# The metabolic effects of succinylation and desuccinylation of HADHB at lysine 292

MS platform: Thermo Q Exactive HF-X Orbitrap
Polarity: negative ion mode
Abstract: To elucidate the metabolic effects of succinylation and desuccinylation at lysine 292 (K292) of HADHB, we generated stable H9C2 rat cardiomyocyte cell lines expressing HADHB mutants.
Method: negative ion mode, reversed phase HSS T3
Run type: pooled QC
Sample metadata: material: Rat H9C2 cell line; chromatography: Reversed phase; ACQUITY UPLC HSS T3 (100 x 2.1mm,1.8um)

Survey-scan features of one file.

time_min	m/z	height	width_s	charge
1.75	199.0967	5.8e5	4	-
1.75	567.9595	5.7e5	10	-
1.75	134.0524	5.6e5	11	-
1.75	197.0423	5.1e5	7	-
1.75	110.8978	4.7e5	11	-
1.76	180.0658	5.0e6	11	-
1.76	200.0469	4.5e6	8	-
1.76	409.0893	2.3e6	8	-
1.76	343.9859	8.7e5	13	-
1.76	145.0132	4.6e5	8	-
1.77	433.1359	1.6e6	8	-
1.77	366.0319	1.4e6	22	-
1.77	276.0851	1.4e6	13	-
1.77	201.1237	1.0e6	13	-
1.77	191.0552	8.1e5	15	-
1.77	300.0028	6.0e5	10	-
1.77	136.0988	5.1e5	13	-
1.77	337.9472	4.4e5	7	-
1.79	279.9890	1.4e6	12	-
1.79	304.0323	1.2e6	21	-
1.79	695.0204	7.4e5	5	-
1.79	141.0091	7.2e5	5	-
1.79	164.6233	6.8e5	10	-
1.79	101.0193	6.4e5	10	-
1.79	231.1346	6.1e5	12	-
1.79	156.9157	5.9e5	10	-
1.79	328.0586	5.7e5	17	-
1.79	115.0435	4.6e5	7	-
1.80	277.0598	2.8e6	9	-
1.80	295.0510	1.9e6	10	-
1.80	576.9133	8.5e5	18	-
1.80	515.1391	6.8e5	7	-
1.80	180.0580	6.8e5	63	-
1.80	126.0299	6.2e5	43	-
1.80	94.0287	6.0e5	35	-
1.80	428.0263	5.9e5	14	-
1.80	238.0034	5.9e5	10	-
1.80	114.0597	5.6e5	13	-
1.80	363.9698	5.3e5	12	-
1.80	330.8000	4.8e5	11	-
1.80	139.0389	4.6e5	5	-
1.81	293.0535	3.9e6	10	-
1.81	125.0344	2.1e6	17	-
1.81	147.0111	1.8e6	12	-
1.81	86.0237	1.3e6	59	-
1.81	317.0990	1.1e6	7	-
1.81	279.0562	1.1e6	7	-
1.81	618.9213	5.7e5	23	-
1.82	99.0078	2.0e6	80	-
1.82	410.0799	7.3e5	20	-
1.82	92.9234	4.5e5	11	-
1.84	241.0823	1.7e6	7	-
1.84	97.9583	4.9e5	8	-
1.85	282.4558	5.5e5	8	-
1.85	175.0135	5.5e5	7	-
1.85	253.2170	5.1e5	12	-
1.86	231.0444	1.5e6	30	-
1.86	282.9565	1.1e6	4	-
1.86	244.9850	6.7e5	40	-
1.86	94.9894	6.4e5	57	-
1.87	75.0077	8.8e5	33	-
1.87	298.9307	8.7e5	22	-
1.87	387.0267	6.8e5	22	-
1.87	211.1332	4.5e5	15	-
1.87	187.0007	4.4e5	8	-
1.89	260.9759	1.7e6	23	-
1.89	565.0431	1.1e6	11	-
1.89	199.0586	7.6e5	15	-
1.89	607.0770	6.9e5	20	-
1.89	328.8032	6.8e5	4	-
1.90	223.0185	3.8e6	28	-
1.90	96.9775	1.1e6	5	-
1.90	155.0453	5.3e5	13	-
1.90	88.9869	5.2e5	11	-
1.90	156.0290	4.7e5	8	-
1.90	158.1257	4.4e5	10	-
1.91	83.0241	6.1e6	17	-
1.91	236.9306	9.7e5	24	-
1.91	107.0240	5.9e5	8	-
1.91	136.0506	5.8e5	10	-
1.91	82.0287	5.6e5	11	-
1.92	121.0385	5.9e5	28	-
1.92	420.1442	4.4e5	9	-
1.93	265.0934	3.1e6	6	-
1.93	394.0729	2.3e6	11	-
1.93	565.0498	1.1e6	16	-
1.93	198.9746	8.3e5	23	-
1.93	301.0694	7.8e5	7	-
1.93	140.0344	7.5e5	66	-
1.93	280.9781	7.0e5	22	-
1.93	507.9909	5.5e5	6	-
1.95	567.9161	1.3e6	37	-
1.95	208.9300	8.1e5	24	-
1.95	258.9132	7.4e5	21	-
1.95	151.0390	5.0e5	8	-
1.96	283.4537	3.4e6	27	-
1.96	308.9573	2.2e6	41	-
1.96	547.9571	2.1e6	40	-
1.96	119.9458	5.9e5	32	-
1.96	236.8659	5.7e5	20	-
1.96	416.0560	5.4e5	5	-
1.96	157.0125	5.0e5	19	-
1.96	213.1487	4.8e5	6	-
1.96	545.9798	4.3e5	6	-
1.97	687.1414	1.2e6	9	-
1.97	261.0552	5.0e5	6	-
1.99	192.0656	4.5e5	7	-
2.00	495.1019	2.5e6	13	2
2.00	527.9695	2.3e6	52	-
2.00	342.5658	1.8e6	8	-
2.00	144.1022	1.6e6	8	-
2.00	154.0860	9.8e5	10	-
2.00	137.0714	9.4e5	15	-
2.00	255.2167	6.2e5	17	-
2.00	202.0715	6.1e5	25	-
2.00	515.9811	5.7e5	7	-
2.00	240.4840	4.5e5	5	-
2.01	686.1371	4.9e6	9	-
2.01	405.1644	1.4e6	5	-
2.01	352.0635	1.2e6	11	-
2.01	517.1533	6.2e5	5	-
2.01	122.0315	6.1e5	26	-
2.01	101.0193	5.9e5	10	-
2.01	355.0824	5.5e5	9	-
2.02	458.0195	1.7e6	8	-
2.02	382.1083	1.0e6	10	-
2.02	436.0385	9.8e5	9	-
2.02	261.9610	7.1e5	19	-
2.02	108.0444	5.9e5	29	-
2.02	119.0532	5.4e5	29	-
2.03	334.0201	1.3e6	10	-
2.03	283.9545	1.1e6	8	-
2.03	336.0170	1.0e6	8	-
2.03	458.1787	8.9e5	5	-
2.03	398.0185	8.4e5	7	-
2.03	420.0649	8.3e5	7	-
2.03	232.0640	7.8e5	32	-
2.03	579.1512	5.3e5	4	-
2.03	199.0967	5.1e5	11	-
2.03	126.0186	5.1e5	25	-
2.03	158.0890	4.8e5	14	-
2.05	146.0811	5.5e6	8	-
2.05	437.2141	3.5e6	6	1
2.05	459.1954	2.5e6	6	-
2.05	245.1138	1.0e6	11	-
2.05	322.0880	8.1e5	8	-
2.05	358.0643	7.6e5	9	-
2.05	239.0908	4.7e5	7	-
2.06	109.0395	2.5e6	10	-
2.06	106.0398	2.4e6	5	-
2.06	396.0207	2.1e6	10	-
2.06	240.0821	1.1e6	15	-
2.06	107.0240	8.4e5	9	-
2.06	303.0822	7.3e5	21	-
2.06	108.0193	6.5e5	8	-
2.06	141.0289	6.4e5	30	-
2.06	330.1160	6.3e5	6	-
2.06	346.0555	6.3e5	31	-
2.06	147.0110	5.8e5	7	-
2.06	453.9791	5.7e5	7	-
2.06	157.0606	5.0e5	13	-
2.07	95.0239	1.3e6	52	-
2.07	84.0081	1.3e6	8	-
2.07	85.0031	7.9e5	3	-
2.07	579.0240	7.1e5	45	-
2.07	82.0286	6.8e5	7	-
2.07	227.1032	5.9e5	9	-
2.07	282.0472	5.3e5	6	-
2.07	169.0608	5.2e5	22	-
2.07	156.0290	5.0e5	10	-
2.07	252.9911	4.6e5	6	-
2.07	87.0108	4.5e5	12	-
2.07	140.0457	4.5e5	7	-
2.08	305.0221	1.6e6	23	-
2.08	183.1019	7.2e5	58	-
2.08	316.4207	5.2e5	4	-
2.10	576.9058	6.9e5	19	-
2.10	270.8450	5.7e5	11	-
2.10	535.8712	5.5e5	18	-
2.10	139.0390	4.6e5	14	-
2.11	221.0929	5.2e5	6	-
2.12	197.0484	2.4e6	17	-
2.12	118.0397	5.2e5	8	-
2.12	93.0333	4.5e5	5	-
2.13	88.9869	6.8e5	30	-
2.13	143.0202	6.3e5	25	-
2.15	155.0453	9.2e5	17	-
2.15	91.0282	6.0e5	24	-
2.15	136.0504	5.6e5	7	-
2.15	225.9941	4.6e5	6	-
2.16	180.0152	1.7e6	8	-
2.16	132.8668	6.5e5	25	-
2.16	170.9010	6.4e5	4	-
2.16	155.0339	4.9e5	23	-
2.17	390.1340	1.8e6	9	-
2.17	143.0340	1.7e6	186	-
2.17	176.0375	1.5e6	14	-
2.17	199.0587	5.4e5	7	-
2.17	252.9048	4.9e5	10	-
2.18	132.0479	1.0e6	10	-
2.18	148.9789	4.9e5	13	-
2.20	524.9286	1.2e6	53	-
2.20	714.2958	9.4e5	7	-
2.20	470.1420	8.0e5	5	-
2.20	340.1154	7.6e5	7	-
2.20	258.0433	7.1e5	6	-
2.20	388.0275	6.2e5	7	-
2.20	100.0393	4.8e5	20	-
2.21	111.0438	4.9e5	4	-
2.22	113.0233	3.0e6	201	-
2.22	350.1080	1.3e6	36	-
2.22	184.0607	8.8e5	23	-
2.22	348.0748	7.7e5	11	-
2.22	312.0979	7.6e5	6	-
2.22	410.0741	7.4e5	8	-
2.22	154.0611	5.5e5	7	-
2.22	88.0110	5.0e5	16	-
2.22	343.0431	4.5e5	9	-
2.23	386.0318	2.4e6	8	-
2.23	146.0902	2.1e6	6	-
2.23	497.1732	1.9e6	4	-
2.23	372.1190	1.6e6	10	-
2.23	265.0652	1.2e6	7	-
2.23	227.1400	1.0e6	10	-
2.23	324.0295	1.0e6	10	-
2.23	326.0274	7.5e5	10	-
2.23	80.9641	6.8e5	16	-
2.23	145.0859	6.5e5	15	-
2.23	449.2053	6.3e5	6	-
2.25	120.0744	4.8e6	6	-
2.25	121.0807	4.8e6	6	-
2.25	230.0951	1.9e6	8	-
2.25	147.0965	1.3e6	5	-
2.25	448.0310	1.0e6	5	-
2.25	416.2289	8.7e5	4	-
2.25	320.1269	7.1e5	8	-
2.25	101.0192	6.9e5	26	-
2.25	110.8980	6.6e5	3	-
2.25	499.1719	6.0e5	4	-
2.25	521.2172	5.7e5	4	-
2.25	293.1129	4.6e5	6	-
2.26	492.1424	2.1e6	6	-
2.26	174.0223	1.6e6	9	-
2.26	554.1436	1.3e6	6	-
2.26	282.9665	1.3e6	18	-
2.26	438.2094	1.0e6	5	-
2.26	282.0462	9.8e5	6	-
2.26	494.1398	9.0e5	4	-
2.26	164.1238	7.1e5	5	-
2.26	371.9929	7.0e5	11	-
2.26	243.0831	6.6e5	5	-
2.26	206.1007	6.3e5	4	-
2.27	142.0651	2.3e6	6	-
2.27	487.1110	1.0e6	4	-
2.27	219.0760	9.6e5	7	-
2.27	187.0607	8.5e5	7	-
2.27	227.1032	8.4e5	7	-
2.27	201.0762	7.7e5	10	-
2.27	126.0300	6.2e5	13	-
2.27	144.0444	5.7e5	22	-
2.28	301.0580	5.9e6	7	1
2.28	429.1551	5.3e6	4	1
2.28	407.1741	3.4e6	4	1
2.28	380.9993	1.8e6	7	-
2.28	315.0957	8.3e5	4	-
2.28	516.1888	8.3e5	6	-
2.28	159.0917	7.2e5	6	-
2.28	170.0447	5.4e5	29	-
2.28	216.9799	5.2e5	5	-
2.30	177.0397	8.6e5	79	-
2.30	367.0866	8.5e5	4	-
2.30	149.0268	8.1e5	6	-
2.30	320.9958	7.1e5	11	-
2.30	149.0762	4.3e5	4	-
2.31	225.0634	1.7e6	9	-
2.31	318.9981	9.1e5	10	-
2.32	504.9444	6.8e5	16	-
2.32	399.2355	6.6e5	4	-
2.33	332.8443	6.9e5	22	-
2.33	163.0758	6.5e5	3	-
2.35	229.1544	3.2e6	6	-
2.35	408.0903	3.2e6	7	1
2.35	183.0029	1.3e6	8	-
2.35	298.0055	1.1e6	6	-
2.35	127.0140	7.8e5	29	-
2.35	138.1336	6.4e5	7	-
2.35	303.0834	5.9e5	10	-
2.35	426.1009	5.0e5	6	-
2.35	139.0390	4.7e5	4	-
2.35	279.0988	4.6e5	3	-
2.36	317.9921	5.2e6	6	-
2.36	145.0495	4.5e6	16	-
2.36	296.0082	3.8e6	6	-
2.36	181.0056	3.7e6	5	-
2.36	174.0585	3.1e6	5	1
2.36	419.0519	2.9e6	4	1
2.36	162.0545	2.5e6	5	-
2.36	482.9597	1.6e6	32	-
2.36	424.1027	1.5e6	8	-
2.36	397.0716	1.3e6	3	-
2.36	429.1342	1.3e6	4	-
2.36	535.0864	1.1e6	6	-
2.36	259.9854	1.0e6	5	-
2.36	238.0028	7.1e5	4	-
2.36	448.0031	6.7e5	40	-
2.36	197.1179	5.9e5	13	-
2.36	377.9466	5.8e5	4	-
2.36	270.8448	5.6e5	21	-
2.37	234.0084	4.5e6	5	1
2.37	109.0395	3.5e6	4	-
2.37	319.9885	1.7e6	4	-
2.37	96.0080	1.5e6	10	-
2.37	392.1197	1.5e6	30	-
2.37	97.0397	1.3e6	17	-
2.37	107.0239	1.2e6	5	-
2.37	375.9495	9.0e5	4	-
2.37	362.0388	8.9e5	6	-
2.37	99.0189	8.6e5	9	-
2.37	85.0033	8.5e5	9	-
2.37	239.0084	8.4e5	7	-
2.37	126.0184	5.6e5	5	-
2.37	150.0551	5.1e5	4	-
2.38	350.0755	9.5e5	5	-
2.38	310.0463	7.1e5	3	-
2.38	144.0290	6.7e5	105	-
2.38	565.0500	6.6e5	5	-
2.38	136.0989	5.8e5	11	-
2.38	199.0588	4.7e5	15	-
2.40	363.5713	2.8e6	7	-
2.40	728.1548	2.4e6	8	-
2.40	503.6908	1.5e6	6	2
2.40	163.0392	6.7e5	14	-
2.40	119.0392	6.0e5	7	-
2.40	281.1125	5.7e5	7	-
2.40	346.0546	5.1e5	4	-
2.41	259.1302	4.1e6	11	1
2.41	414.5894	1.5e6	6	-
2.41	129.0692	1.5e6	5	-
2.41	85.0649	1.3e6	19	-
2.41	96.9757	1.1e6	40	-
2.41	319.0962	9.9e5	11	-
2.41	312.9987	9.5e5	11	-
2.41	255.2165	6.5e5	8	-
2.42	297.4429	2.5e6	73	-
2.42	342.5656	1.8e6	9	-
2.42	189.0107	1.4e6	18	-
2.42	129.0724	1.3e6	16	-
2.42	183.0770	1.0e6	7	-
2.42	227.0310	6.8e5	10	-
2.42	241.0696	6.1e5	18	-
2.42	750.1332	5.4e5	7	-
2.42	155.0336	5.0e5	9	-
2.42	117.0738	4.8e5	21	-
2.43	129.0632	4.1e6	9	-
2.43	217.0638	3.4e6	5	-
2.43	128.0166	1.7e6	13	-
2.43	129.0396	1.5e6	4	-
2.43	75.0078	6.6e5	24	-
2.43	141.0288	4.4e5	4	-
2.45	271.9397	2.5e6	36	-
2.45	535.8712	7.0e5	33	-
2.45	133.0128	5.7e5	10	-
2.45	170.9011	5.4e5	35	-
2.45	91.0282	4.4e5	7	-
2.46	899.3753	3.4e6	6	1
2.46	190.0533	2.6e6	10	-
2.46	460.1736	1.1e6	5	-
2.46	921.3540	9.2e5	6	-
2.46	208.9824	7.6e5	70	-
2.46	129.0760	5.7e5	9	-
2.46	338.9869	5.1e5	7	-
2.46	129.0289	5.1e5	7	-
2.46	302.0663	4.7e5	8	-
2.47	370.5805	1.8e6	8	2
2.47	169.0498	6.1e5	82	-
2.47	202.0715	5.9e5	28	-
2.47	154.0501	4.6e5	4	-
2.48	462.1140	2.8e6	5	-
2.48	158.0810	2.1e6	17	-
2.48	346.0549	7.9e5	98	-
2.48	579.0240	4.8e5	19	-
2.49	240.9767	1.8e6	40	-
2.49	258.9131	8.1e5	19	-
2.49	87.0108	5.3e5	7	-
2.51	227.0412	6.1e6	6	-
2.51	171.0115	3.6e6	8	-
2.51	202.9963	2.2e6	5	-
2.51	168.0189	1.6e6	5	-
2.51	260.9759	1.5e6	58	-
2.51	507.1561	1.0e6	8	-
2.51	169.0161	1.0e6	6	-
2.51	535.0864	9.1e5	4	-
2.51	204.9932	9.0e5	6	-
2.51	261.9610	6.4e5	26	-
2.51	148.9793	6.0e5	4	-
2.51	94.0287	4.8e5	9	-
2.52	382.5500	2.9e6	21	-
2.52	149.0089	1.9e6	7	-
2.52	150.9878	8.7e5	8	-
2.52	228.0407	6.9e5	4	-
